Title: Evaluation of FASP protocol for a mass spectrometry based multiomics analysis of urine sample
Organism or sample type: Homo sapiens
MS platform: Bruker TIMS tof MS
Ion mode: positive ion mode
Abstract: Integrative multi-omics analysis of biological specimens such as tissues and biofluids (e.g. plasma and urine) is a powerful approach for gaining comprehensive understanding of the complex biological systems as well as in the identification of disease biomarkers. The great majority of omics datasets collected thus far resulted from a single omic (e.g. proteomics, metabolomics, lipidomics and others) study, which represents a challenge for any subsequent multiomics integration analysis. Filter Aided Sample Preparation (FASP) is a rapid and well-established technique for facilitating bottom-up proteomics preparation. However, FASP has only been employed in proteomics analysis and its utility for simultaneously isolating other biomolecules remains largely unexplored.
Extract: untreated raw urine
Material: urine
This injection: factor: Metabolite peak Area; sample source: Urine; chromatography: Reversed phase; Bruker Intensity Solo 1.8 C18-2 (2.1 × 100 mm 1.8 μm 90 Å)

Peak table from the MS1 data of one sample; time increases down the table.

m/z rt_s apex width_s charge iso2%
323.119 446 1.9e3 7 - -
63.022 446 1.8e3 13 - -
423.192 446 6.5e3 6 1 -
352.207 446 3.9e3 4 - -
216.156 446 3.3e3 6 1 -
255.130 446 3.3e3 6 1 -
118.063 446 2.1e3 4 - -
157.084 446 2.1e3 9 - -
65.037 446 2.0e3 12 - -
166.084 446 2.0e3 10 - -
333.113 446 1.9e3 9 - -
209.114 446 1.9e3 6 - -
238.177 446 1.9e3 5 - -
355.096 446 1.8e3 13 - -
523.209 447 3.9e3 9 1 -
256.187 447 2.3e3 5 - -
138.089 447 2.2e3 7 - -
179.067 447 2.2e3 7 - -
281.109 447 4.8e3 8 1 -
301.117 447 4.2e3 7 - -
196.058 447 3.5e3 7 - -
482.158 447 2.3e3 6 - -
331.149 447 2.2e3 6 - -
393.073 447 1.8e3 7 - -
371.092 448 3.8e3 8 - -
277.150 448 2.8e3 7 1 19
369.113 448 3.6e3 7 1 -
170.042 448 2.2e3 7 - -
298.160 448 1.8e3 5 - -
414.196 449 4.1e3 4 1 -
338.082 449 2.3e3 8 - -
243.167 449 2.2e3 12 - -
144.042 449 2.0e3 8 - -
168.063 449 1.9e3 7 - -
406.079 449 1.7e3 8 - -
162.052 450 8.7e3 8 - -
361.134 450 7.6e3 5 1 -
70.064 450 6.4e3 6 - -
304.153 450 3.6e3 5 - -
91.053 450 3.5e3 9 - -
